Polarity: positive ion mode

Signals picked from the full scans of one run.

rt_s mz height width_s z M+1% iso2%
156 107.076 6.1e0 3 - - -
157 201.010 2.3e1 6 - - -
157 115.966 1.1e1 4 - - -
158 112.016 7.1e0 8 - - -
158 422.181 1.7e1 5 - - -
159 158.965 4.6e1 6 - - -
159 157.137 1.1e1 3 - - -
160 233.076 1.3e1 3 - - -
160 386.028 5.1e0 3 - - -
162 155.008 2.6e1 4 - - -
162 107.068 7.1e0 7 - - -
162 116.980 5.1e0 5 - - -
162 241.892 7.1e0 5 - - -
163 114.973 1.4e1 9 - - -
163 110.020 1.0e1 6 - - -
164 100.510 7.0e0 3 - - -
164 201.128 1.3e1 3 - - -
165 112.017 6.1e0 4 - - -
165 102.093 1.9e1 4 - - -
165 112.023 9.1e0 4 - - -
166 201.013 1.5e1 6 - - -
166 308.096 4.1e1 3 - - -
166 516.240 1.7e1 4 - - -
166 274.182 1.3e1 3 - - -
167 308.101 3.9e1 5 - - -
167 130.008 5.1e0 6 - - -
167 171.999 4.9e0 7 - - -
168 128.959 3.1e1 5 - - -
168 169.992 5.1e0 6 - - -
168 375.213 5.1e0 5 - - -
168 130.046 6.1e0 3 - - -
170 130.970 3.6e1 25 - - -
170 115.974 1.1e1 3 - - -
170 169.985 5.1e0 4 - - -
170 259.055 2.1e1 4 - - -
170 184.992 8.4e0 6 - - -
170 100.515 7.1e0 4 - - -
171 254.094 1.4e1 5 - - -
172 110.024 1.0e1 6 - - -
172 107.072 6.1e0 4 - - -
173 131.976 5.1e0 3 - - -
174 235.149 2.8e1 3 - - -
175 143.964 7.1e0 4 - - -
176 128.956 3.6e1 23 - - -
176 319.143 3.3e1 4 - - -
176 112.021 8.9e0 5 - - -
176 145.936 6.3e0 6 - - -
177 100.511 7.1e0 7 - - -
177 436.074 5.1e0 5 - - -
178 193.935 6.1e0 3 - - -
179 115.966 1.1e1 8 - - -
179 112.969 7.1e0 3 - - -
180 143.960 8.1e0 5 - - -
181 112.017 8.1e0 10 - - -
181 146.061 1.5e1 3 - - -
182 111.023 2.2e1 10 - - -
182 563.247 8.1e0 3 - - -
182 117.941 8.1e0 7 - - -
182 373.216 5.1e0 5 - - -
182 111.983 9.1e0 11 - - -
182 136.071 5.1e0 3 - - -
183 468.184 7.1e0 4 - - -
184 145.936 8.1e0 10 - - -
184 158.010 8.1e0 4 - - -
185 186.960 3.1e1 4 - - -
185 116.075 1.0e1 5 - - -
185 114.972 1.2e1 11 - - -
185 102.017 7.1e0 6 - - -
186 159.972 5.4e0 4 - - -
186 102.017 7.1e0 6 - - -
187 229.166 4.2e1 5 - - -
187 145.049 4.1e0 4 - - -
188 157.091 1.5e1 3 - - -
188 115.968 9.1e0 6 - - -
188 151.073 6.1e0 3 - - -
191 112.962 4.9e0 7 - - -
192 146.065 4.2e1 4 - - -
192 192.074 2.5e1 4 - - -
192 354.101 5.0e0 5 - - -
193 185.993 2.0e1 3 - - -
193 438.165 1.3e1 5 - - -
193 201.019 2.2e1 2 - - -
193 140.054 1.2e1 3 - - -
193 117.941 5.5e0 6 - - -
194 169.975 7.4e0 4 - - -
194 127.041 6.1e0 4 - - -
194 111.022 2.8e1 17 - - -
194 177.055 8.1e0 4 - - -
195 128.958 3.3e1 7 - - -
195 166.089 1.4e1 4 - - -
195 114.974 1.1e1 5 - - -
195 139.969 1.3e1 7 - - -
197 100.514 7.1e0 8 - - -
197 130.971 3.5e1 19 - - -
197 182.987 2.2e1 10 - - -
198 186.961 2.4e1 4 - - -
198 156.969 6.9e0 6 - - -
198 145.973 4.1e0 5 - - -
198 342.214 1.2e1 4 - - -
199 130.007 9.1e0 4 - - -
200 155.006 4.5e1 33 - - -
201 145.929 8.3e0 3 - - -
201 417.252 5.1e0 5 - - -
202 581.151 1.3e1 5 - - -
203 111.020 2.3e1 7 - - -
203 245.006 5.5e0 4 - - -
204 169.984 1.1e1 4 - - -
204 112.024 1.4e1 5 - - -
204 147.044 8.1e0 4 - - -
204 107.072 7.1e0 5 - - -
205 110.020 1.1e1 2 - - -
205 112.964 9.1e0 8 - - -
205 156.975 5.1e0 3 - - -
205 139.014 4.8e0 3 - - -
207 112.018 1.3e1 4 - - -
207 693.095 1.3e1 3 - - -
208 447.249 6.1e0 4 - - -
208 787.240 4.1e1 4 - - -
208 130.970 3.5e1 7 - - -
208 110.026 9.1e0 6 - - -
209 436.177 2.3e1 4 - - -
209 197.085 1.2e1 3 - - -
209 171.998 5.1e0 4 - - -
209 201.015 1.3e1 6 - - -
209 303.885 4.9e0 5 - - -
210 121.130 6.1e0 4 - - -
210 128.960 2.7e1 4 - - -
210 245.006 4.1e0 4 - - -
212 185.990 1.7e1 4 - - -
212 142.963 1.0e1 7 - - -
212 341.144 7.1e0 4 - - -
212 457.115 1.6e1 5 - - -
213 339.121 8.1e0 4 - - -
213 594.787 1.2e1 3 - - -
214 438.200 2.8e1 5 - - -
214 111.020 2.5e1 5 - - -
214 149.957 4.6e0 4 - - -
215 114.978 1.3e1 2 - - -
215 149.952 8.1e0 7 - - -
215 585.433 1.7e1 4 - - -
215 112.961 6.1e0 5 - - -
216 597.146 3.2e1 5 - - -
218 130.972 3.6e1 22 - - -
218 130.162 1.7e1 4 - - -
219 450.113 1.7e1 2 - - -
220 295.175 2.3e1 3 - - -
220 111.988 1.4e1 5 - - -
221 110.019 9.1e0 3 - - -
221 147.052 2.3e1 4 - - -
223 255.123 8.8e0 4 - - -
224 185.992 1.7e1 11 - - -
224 449.139 9.1e0 5 - - -
225 145.936 6.1e0 5 - - -
225 149.958 4.6e0 4 - - -
226 186.965 1.6e1 4 - - -
226 110.023 1.1e1 7 - - -
226 142.968 1.0e1 8 - - -
226 139.965 9.2e0 3 - - -
226 100.511 9.1e0 4 - - -
227 743.207 2.8e1 3 - - -
227 724.064 1.8e1 5 - - -
227 159.111 9.7e0 5 - - -
228 681.081 4.3e1 4 - - -
228 600.131 1.4e1 4 - - -
228 158.006 9.1e0 7 - - -
228 675.095 1.8e1 3 - - -
228 358.556 6.1e0 4 - - -
228 423.177 5.1e0 6 - - -
229 584.872 1.1e1 4 - - -
230 317.545 9.1e0 5 - - -
231 609.122 2.9e1 3 - - -
231 603.138 4.1e1 7 1 33 -
231 338.557 2.6e1 6 - - -
232 600.112 3.2e1 5 - - -
232 1199.223 2.9e1 3 - - -
233 618.077 4.3e1 3 - - -
233 587.144 3.7e1 3 - - -
233 330.559 2.1e1 4 - - -
233 620.083 1.3e1 3 - - -
234 107.074 6.5e0 10 - - -
234 385.132 3.2e1 3 - - -
234 1175.331 2.1e1 3 - - -
234 1228.224 2.0e1 5 - - -
234 112.020 6.2e0 5 - - -
235 1277.250 3.0e1 3 - - -
235 442.143 2.2e1 2 - - -
235 664.593 1.1e1 3 - - -
235 151.111 6.1e0 3 - - -
236 545.057 3.4e1 3 - - -
236 407.169 1.3e1 3 - - -
237 182.990 1.3e1 4 - - -
237 112.023 1.0e1 5 - - -
238 111.986 1.4e1 4 - - -
239 640.271 2.0e1 3 - - -
239 597.191 2.5e1 3 - - -
241 110.021 1.4e1 6 - - -
241 130.971 3.5e1 5 - - -
241 209.161 3.3e1 4 - - -
241 102.094 2.5e1 8 - - -
241 185.981 1.6e1 4 - - -
